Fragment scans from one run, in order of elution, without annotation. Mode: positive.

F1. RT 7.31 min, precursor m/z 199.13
strong (>30%): 199.131 111.117 100.076
medium (5-30%): 163.148 158.154 123.877

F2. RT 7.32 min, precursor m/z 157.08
strong (>30%): 157.083 115.964
medium (5-30%): 133.975
weak (<5%): 139.111

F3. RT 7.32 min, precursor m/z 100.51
strong (>30%): 100.076
medium (5-30%): 100.112
weak (<5%): 100.957

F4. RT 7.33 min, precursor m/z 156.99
strong (>30%): 115.964
medium (5-30%): 133.974

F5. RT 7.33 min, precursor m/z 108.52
strong (>30%): 108.081

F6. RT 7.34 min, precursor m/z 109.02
strong (>30%): 107.086

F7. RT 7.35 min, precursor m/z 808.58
strong (>30%): 625.516 146.982
medium (5-30%): 603.534 467.253
weak (<5%): 749.505 265.253 135.117 109.101

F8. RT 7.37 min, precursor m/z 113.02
strong (>30%): 113.071 113.060
medium (5-30%): 113.107 113.097

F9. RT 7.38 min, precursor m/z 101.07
strong (>30%): 101.079 101.071
medium (5-30%): 101.060
weak (<5%): 101.107

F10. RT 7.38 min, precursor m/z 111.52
strong (>30%): 104.952 102.956 100.957

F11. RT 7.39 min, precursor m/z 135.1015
strong (>30%): 107.086
medium (5-30%): 107.049

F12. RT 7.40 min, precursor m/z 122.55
strong (>30%): 122.096
medium (5-30%): 123.044 122.071 122.060

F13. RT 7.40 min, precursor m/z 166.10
strong (>30%): 166.097 124.087
medium (5-30%): 148.112 142.967 125.071 115.964
weak (<5%): 148.087 125.081

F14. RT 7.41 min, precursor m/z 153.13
strong (>30%): 153.127 135.970 135.117 117.960 111.969 101.011
medium (5-30%): 140.975 129.979 109.101 107.086

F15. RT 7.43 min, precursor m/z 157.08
strong (>30%): 157.083 115.964
medium (5-30%): 133.975

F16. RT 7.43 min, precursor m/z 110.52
strong (>30%): 106.015 102.956

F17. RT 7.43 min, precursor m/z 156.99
strong (>30%): 115.964
medium (5-30%): 133.975
weak (<5%): 139.112 139.075

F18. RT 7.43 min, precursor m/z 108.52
strong (>30%): 108.081

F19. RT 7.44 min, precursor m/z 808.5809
strong (>30%): 625.516 146.982
medium (5-30%): 603.534 467.252
weak (<5%): 749.508 265.253 121.101 109.102

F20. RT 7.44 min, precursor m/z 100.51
strong (>30%): 100.076
weak (<5%): 100.957 100.112

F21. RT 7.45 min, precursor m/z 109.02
strong (>30%): 102.585

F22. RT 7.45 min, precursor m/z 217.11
strong (>30%): 173.081 155.070 111.044
medium (5-30%): 212.855
weak (<5%): 101.060

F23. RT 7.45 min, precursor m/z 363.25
strong (>30%): 345.205 327.195 289.143 261.149 239.091 149.023
medium (5-30%): 277.143 275.127 271.131 227.091

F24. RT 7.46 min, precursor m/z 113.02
strong (>30%): 113.096 113.071 113.060
medium (5-30%): 113.107

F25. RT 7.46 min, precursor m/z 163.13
strong (>30%): 145.064 105.034
medium (5-30%): 139.982 135.116 132.081 130.065 123.080 121.065 117.070 116.967

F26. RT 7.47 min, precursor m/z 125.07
strong (>30%): 125.071
weak (<5%): 117.843 107.086 107.060

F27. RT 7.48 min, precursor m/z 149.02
strong (>30%): 149.023
medium (5-30%): 121.029 105.034
weak (<5%): 131.049 121.101 121.039 107.086

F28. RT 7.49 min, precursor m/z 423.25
strong (>30%): 359.210 203.021 199.026 191.021 189.005 187.026 177.005 174.990 173.011 158.995

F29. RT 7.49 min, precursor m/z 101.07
strong (>30%): 101.079 101.071
medium (5-30%): 101.061

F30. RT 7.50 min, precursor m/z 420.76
strong (>30%): 355.192 337.182 335.166
medium (5-30%): 375.219 357.209 353.178 333.151 256.002 163.015 124.999

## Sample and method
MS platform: qExactive
Study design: Swab samples from skin, mouth, stool, fermented foods and household surfaces were collected from people who ferment foods at home, to study the chemical ecology of home food fermentation. Samples were analysed by untargeted LC-MS/MS within 48 hours of collection.
Run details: run type: blank; method: C18 reversed phase, positive mode, QExactive, data-dependent MS/MS
Dataset: Fermentation Festival Samples GNPS
